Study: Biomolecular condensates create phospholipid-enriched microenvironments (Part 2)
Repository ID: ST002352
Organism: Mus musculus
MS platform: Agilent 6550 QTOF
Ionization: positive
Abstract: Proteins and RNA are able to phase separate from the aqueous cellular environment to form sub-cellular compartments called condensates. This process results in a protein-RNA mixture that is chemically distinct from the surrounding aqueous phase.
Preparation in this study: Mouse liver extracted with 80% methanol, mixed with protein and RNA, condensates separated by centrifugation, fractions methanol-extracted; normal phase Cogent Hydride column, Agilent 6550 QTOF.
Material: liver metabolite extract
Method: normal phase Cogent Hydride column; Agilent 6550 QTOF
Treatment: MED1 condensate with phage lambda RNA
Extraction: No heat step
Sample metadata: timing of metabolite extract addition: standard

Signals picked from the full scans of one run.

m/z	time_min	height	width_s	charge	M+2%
470.1	9.41	1.5e6	10	1	7
220.1	9.41	4.1e5	12	1	-
114.1	9.41	4.0e5	8	1	-
310.1	9.41	2.6e5	15	1	-
292.1	9.41	7.1e4	18	-	-
641.1	9.43	4.2e4	18	-	-
349.0	9.45	5.7e5	16	1	-
351.0	9.45	2.3e5	15	1	15
261.1	9.46	7.7e4	9	1	-
697.0	9.46	6.0e4	14	1	-
699.0	9.46	5.2e4	13	1	-
371.1	9.53	1.9e5	18	-	-
89.1	9.53	5.8e4	63	-	-
159.1	9.56	4.5e4	11	-	-
224.1	9.56	4.3e4	83	-	-
177.1	9.56	3.7e4	62	-	-
366.1	9.58	9.6e4	7	-	-
317.1	9.60	4.3e4	88	-	-
120.1	9.61	8.2e5	6	1	3
102.1	9.61	1.2e5	7	-	-
74.1	9.61	5.6e4	6	-	-
385.1	9.68	2.4e5	21	1	-
307.1	9.70	2.3e7	23	-	-
174.1	9.70	1.7e5	19	-	-
203.1	9.71	9.7e4	8	-	-
261.1	9.71	9.2e4	19	-	-
201.1	9.71	3.9e4	6	-	-
308.1	9.74	4.5e6	13	-	-
291.1	9.74	2.0e5	16	1	-
365.2	9.74	4.6e4	8	-	-
290.3	9.76	9.3e4	17	-	-
345.1	9.78	5.1e5	10	1	9
615.2	9.78	2.6e5	7	1	12
179.0	9.78	5.1e4	7	-	-
322.1	9.78	4.3e4	5	-	-
308.1	9.79	8.7e6	8	1	4
329.1	9.79	8.7e5	14	1	-
386.1	9.84	3.8e4	13	-	-
263.1	9.86	1.1e5	14	-	-
210.1	9.88	4.1e4	7	-	-
259.1	9.89	3.7e4	5	-	-
148.1	9.93	1.7e6	7	1	-
130.1	9.93	2.5e5	7	1	-
315.1	9.93	2.1e5	8	1	-
331.1	9.93	1.8e5	9	1	-
205.1	9.93	1.7e5	8	-	-
84.0	9.93	1.1e5	7	-	-
102.1	9.93	5.4e4	7	-	-
132.1	9.94	1.8e5	14	-	-
295.1	9.94	1.5e5	8	-	-
249.1	9.98	4.1e5	11	1	-
176.1	9.98	6.0e4	6	-	-
306.1	9.98	4.3e4	8	-	-
118.1	9.99	6.3e4	19	-	-
330.1	10.01	1.8e5	13	-	-
314.1	10.03	3.1e5	13	-	-
370.1	10.03	1.2e5	13	-	-
290.3	10.04	1.3e5	5	-	-
292.1	10.06	2.1e7	13	-	-
349.1	10.07	5.4e5	4	1	7
188.1	10.07	2.4e5	11	-	-
159.1	10.07	1.1e5	16	-	-
246.1	10.07	9.9e4	12	-	-
186.1	10.09	8.3e4	11	-	-
350.1	10.11	9.1e4	9	1	-
234.1	10.12	1.6e5	13	-	-
636.1	10.12	1.0e5	7	-	-
217.1	10.14	4.3e5	6	1	-
90.1	10.16	5.3e5	8	-	-
44.0	10.16	1.8e5	8	-	-
637.1	10.16	1.3e5	7	-	-
345.0	10.16	8.2e4	7	-	-
118.1	10.16	5.0e4	12	-	-
346.0	10.17	2.2e5	6	1	-
252.1	10.17	3.7e4	8	-	-
638.1	10.21	1.6e5	8	1	-
143.1	10.27	8.8e4	34	-	-
127.1	10.29	2.7e5	7	-	-
247.1	10.34	1.3e5	74	-	-
315.1	10.37	2.4e5	6	1	-
607.2	10.39	5.9e5	6	1	21
899.2	10.39	6.7e4	7	-	-
147.1	10.47	6.6e5	10	1	-
130.1	10.47	3.0e5	10	-	-
385.1	10.47	5.8e4	13	-	-
320.1	10.47	3.8e4	5	-	-
84.0	10.49	4.3e4	7	-	-
233.1	10.51	7.2e4	33	-	-
332.6	10.52	9.0e4	8	-	-
664.1	10.54	5.0e5	9	1	6
520.3	10.54	8.4e4	9	-	-
568.3	10.57	8.0e4	8	-	-
162.1	10.57	6.2e4	10	-	-
307.1	10.59	4.8e6	14	1	2
189.1	10.59	2.8e5	34	1	-
187.1	10.59	1.1e5	17	-	-
217.1	10.59	6.0e4	11	-	-
118.1	10.59	4.5e4	14	-	-
131.1	10.59	4.0e4	12	-	-
371.1	10.61	1.4e5	20	1	-
222.1	10.61	3.7e4	11	-	-
235.1	10.64	2.3e5	14	-	-
544.3	10.64	1.1e5	8	1	-
602.3	10.64	4.0e4	4	-	-
524.4	10.65	3.3e5	8	1	-
180.1	10.65	6.3e4	7	-	-
198.1	10.67	6.7e4	6	-	-
230.1	10.70	4.5e5	7	1	-
234.1	10.70	2.6e5	8	-	-
522.4	10.70	1.1e5	8	1	-
496.3	10.82	1.8e5	9	1	-
624.1	10.84	5.1e4	15	-	-
916.2	10.85	4.7e4	14	-	-
116.1	10.87	9.3e4	9	-	-
274.3	10.92	4.8e4	9	-	-
293.1	11.00	2.4e7	83	-	-
160.1	11.00	4.5e5	69	-	-
294.1	11.05	5.4e6	68	1	2
915.2	11.08	1.8e5	6	1	-
623.1	11.10	3.6e5	9	1	-
331.0	11.12	1.4e5	27	-	-
857.2	11.12	8.6e4	6	-	-
235.1	11.13	8.1e6	8	1	1
217.1	11.15	6.0e4	11	-	-
185.2	11.18	6.5e4	9	-	-
132.1	11.22	1.6e6	8	1	-
348.1	11.27	7.0e5	10	1	-
139.1	11.27	1.0e5	12	-	-
141.1	11.28	4.7e4	6	-	-
235.2	11.30	5.4e5	10	1	-
189.1	11.30	2.1e5	23	-	-
143.1	11.30	7.2e4	22	-	-
104.1	11.32	3.2e5	9	-	-
254.2	11.32	7.0e4	9	-	-
171.1	11.32	6.8e4	11	-	-
307.1	11.33	2.5e6	19	1	2
233.1	11.33	6.1e4	21	-	-
173.1	11.38	4.2e4	22	-	-
249.1	11.40	1.3e6	8	1	-
240.2	11.40	7.4e4	9	-	-
187.1	11.43	5.3e6	7	1	-
201.1	11.45	5.9e4	8	-	-
125.1	11.45	4.6e4	10	-	-
210.1	11.46	2.2e5	8	1	-
127.1	11.46	4.4e4	7	-	-
125.1	11.48	1.5e5	10	-	-
157.1	11.48	5.4e4	12	-	-
122.1	11.50	1.0e6	9	1	-
226.2	11.50	3.0e5	8	1	-
613.2	11.53	4.4e5	10	1	14
199.0	11.53	6.7e4	8	-	-
196.1	11.53	3.7e4	8	-	-
143.1	11.55	2.0e5	9	-	-
352.1	11.55	1.5e5	9	1	-
69.0	11.55	8.4e4	12	-	-
319.0	11.55	5.1e4	8	-	-
288.2	11.56	1.3e5	9	1	-
138.1	11.56	1.1e5	8	-	-
212.2	11.58	5.6e4	8	-	-
260.2	11.60	5.1e4	7	-	-
124.1	11.61	2.5e5	9	-	-
111.1	11.61	1.5e5	11	-	-
428.0	11.63	6.9e4	10	-	-
235.2	11.65	1.3e5	6	-	-
190.2	11.65	1.0e5	6	-	-
216.1	11.65	6.8e4	8	-	-
102.1	11.66	1.8e5	7	-	-
97.1	11.68	5.1e4	8	-	-
177.1	11.70	7.6e4	9	-	-
118.1	11.73	1.4e7	14	1	-
176.1	11.73	2.2e6	11	1	1
315.1	11.75	4.1e5	11	1	-
122.1	11.75	1.3e5	7	-	-
629.2	11.75	3.9e4	8	-	-
198.2	11.76	3.6e4	14	-	-
351.2	11.78	1.4e6	52	1	2
187.1	11.80	1.9e5	9	1	-
202.2	11.85	4.8e4	5	-	-
337.9	11.88	4.6e4	9	-	-
59.1	11.89	2.8e5	119	-	-
191.1	11.89	1.5e5	8	-	-
367.1	11.91	2.4e5	75	1	-
309.0	11.91	3.8e4	100	-	-
115.1	11.96	3.7e4	9	-	-
277.1	11.98	7.3e4	7	-	-
205.1	12.03	8.2e4	8	-	-
216.2	12.03	4.4e4	10	-	-
158.1	12.04	5.1e5	11	1	-
144.1	12.08	1.4e6	10	1	4
156.1	12.08	1.4e5	8	-	-
202.2	12.08	1.4e5	11	1	-
138.1	12.09	1.6e5	10	1	-
260.2	12.11	6.4e5	9	1	-
191.1	12.24	2.7e5	8	1	-
143.1	12.24	6.9e4	18	-	-
177.1	12.57	1.6e6	9	1	-
173.1	12.57	1.2e5	46	-	-
102.1	12.57	4.1e4	9	-	-
246.2	12.59	2.3e5	15	-	-
365.2	12.59	1.1e5	116	1	-
